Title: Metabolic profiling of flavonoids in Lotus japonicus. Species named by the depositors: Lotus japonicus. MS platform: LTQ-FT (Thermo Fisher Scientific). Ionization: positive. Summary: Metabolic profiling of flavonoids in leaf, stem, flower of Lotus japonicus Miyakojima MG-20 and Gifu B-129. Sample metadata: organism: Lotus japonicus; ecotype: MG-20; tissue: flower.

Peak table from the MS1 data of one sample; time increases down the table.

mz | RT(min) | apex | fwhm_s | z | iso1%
513.1991 | 41.61 | 3.6e4 | 9 | 1 | 27
701.3627 | 41.64 | 5.2e4 | 9 | 1 | 35
252.2179 | 41.68 | 5.0e4 | 5 | - | -
271.1854 | 41.68 | 3.6e4 | 25 | - | -
553.2881 | 41.71 | 2.9e4 | 9 | 1 | 26
252.2179 | 41.73 | 5.2e4 | 5 | - | -
803.3587 | 41.75 | 2.5e4 | 9 | 1 | 50
272.1924 | 41.76 | 9.4e4 | 15 | - | -
250.2104 | 41.78 | 5.1e4 | 18 | - | -
261.1319 | 41.78 | 4.1e4 | 15 | - | -
540.9495 | 41.78 | 3.0e4 | 72 | - | -
252.2179 | 41.81 | 5.1e4 | 9 | - | -
453.3078 | 41.82 | 3.6e4 | 8 | - | -
271.1855 | 41.84 | 3.5e4 | 8 | - | -
261.1319 | 41.86 | 4.0e4 | 11 | - | -
362.1362 | 41.87 | 2.4e4 | 9 | - | -
376.0340 | 41.89 | 3.6e4 | 82 | - | -
305.1583 | 41.89 | 3.2e4 | 11 | - | -
701.3629 | 41.90 | 6.7e4 | 8 | 1 | 33
607.2052 | 41.94 | 5.3e4 | 10 | 1 | 34
459.2245 | 41.94 | 2.6e4 | 10 | 1 | 25
295.2684 | 41.95 | 4.3e4 | 17 | - | -
272.1924 | 41.96 | 9.5e4 | 12 | 1 | 8
629.2334 | 41.96 | 6.0e4 | 10 | 1 | 30
250.2104 | 41.96 | 5.7e4 | 14 | - | -
634.1888 | 41.98 | 7.4e4 | 8 | 1 | 27
267.2370 | 41.98 | 3.3e4 | 24 | - | -
943.5322 | 42.00 | 3.2e4 | 9 | - | -
751.3060 | 42.01 | 2.4e4 | 8 | 1 | 41
252.2179 | 42.04 | 5.4e4 | 18 | - | -
271.1854 | 42.07 | 3.5e4 | 10 | - | -
663.2893 | 42.12 | 3.4e4 | 8 | 1 | 23
271.1854 | 42.15 | 3.5e4 | 4 | - | -
250.2104 | 42.17 | 4.6e4 | 5 | - | -
261.1319 | 42.21 | 4.4e4 | 15 | - | -
425.0945 | 42.21 | 3.9e4 | 11 | - | -
570.2421 | 42.21 | 3.6e4 | 8 | 1 | 28
575.1976 | 42.23 | 3.1e4 | 10 | 1 | 21
250.2104 | 42.24 | 5.0e4 | 12 | - | -
859.1743 | 42.28 | 1.3e5 | 10 | 1 | 40
